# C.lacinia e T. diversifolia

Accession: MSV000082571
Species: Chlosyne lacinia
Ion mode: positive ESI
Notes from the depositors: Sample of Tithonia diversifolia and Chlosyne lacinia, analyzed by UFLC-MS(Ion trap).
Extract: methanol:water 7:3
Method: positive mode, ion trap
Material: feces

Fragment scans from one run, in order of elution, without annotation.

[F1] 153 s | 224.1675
strong (>30%): 165.1607 177.1403 206.1145
medium (5-30%): 126.1483 167.1622 178.1601 181.0856 205.2534
weak (<5%): 190.9618

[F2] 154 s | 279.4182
strong (>30%): 149.1325 205.1163 219.1238
medium (5-30%): 163.0857 201.1330
weak (<5%): 223.1783 261.1467

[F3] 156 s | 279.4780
strong (>30%): 149.1152 205.1312 219.1149
medium (5-30%): 201.1105
weak (<5%): 159.0723 163.1210 167.0852 191.1236 217.1968 223.1474 235.1848 243.2544 261.2047

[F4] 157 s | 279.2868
strong (>30%): 149.1201 205.1297 219.1392
medium (5-30%): 201.1392 223.2450
weak (<5%): 191.0402 215.1842 233.1349

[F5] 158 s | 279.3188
strong (>30%): 149.0984 219.1374
medium (5-30%): 201.1489 204.9973 205.2169 223.2133 243.0858
weak (<5%): 167.1162 204.1823 215.2417 236.1486 237.1483 261.2126 262.2116

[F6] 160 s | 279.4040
strong (>30%): 149.1344 219.1001
medium (5-30%): 201.0785 205.1455
weak (<5%): 223.0243 236.2731 259.0858 261.3044

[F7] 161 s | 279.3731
strong (>30%): 149.1139 205.1388 219.1273
medium (5-30%): 201.1250
weak (<5%): 167.1019 197.1483 203.1792 211.0546 223.1527

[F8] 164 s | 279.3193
strong (>30%): 149.1154 205.1239 219.0967
medium (5-30%): 201.1530 225.2733
weak (<5%): 187.1794 215.1997 218.1483 237.1486 243.1791 261.2376

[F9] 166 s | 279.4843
strong (>30%): 149.1194 205.1048 219.1168
medium (5-30%): 201.1519 237.2114
weak (<5%): 165.0858 167.1052 191.1886 225.1796 243.0544 261.1948

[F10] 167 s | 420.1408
strong (>30%): 241.1889 259.1155 295.1633
medium (5-30%): 149.1733 161.0994 163.1083 199.1008 205.0946 223.1105 253.2098 271.1869 275.1936 401.1942 402.3081

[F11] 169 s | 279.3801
strong (>30%): 149.1080 205.1356 219.1125
medium (5-30%): 201.0617
weak (<5%): 150.1798 191.0751 223.1545 237.1483 243.2108 261.1541

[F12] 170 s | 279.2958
strong (>30%): 149.1391 205.1438 219.1084
medium (5-30%): 201.1971 261.2022
weak (<5%): 159.1450 223.1478
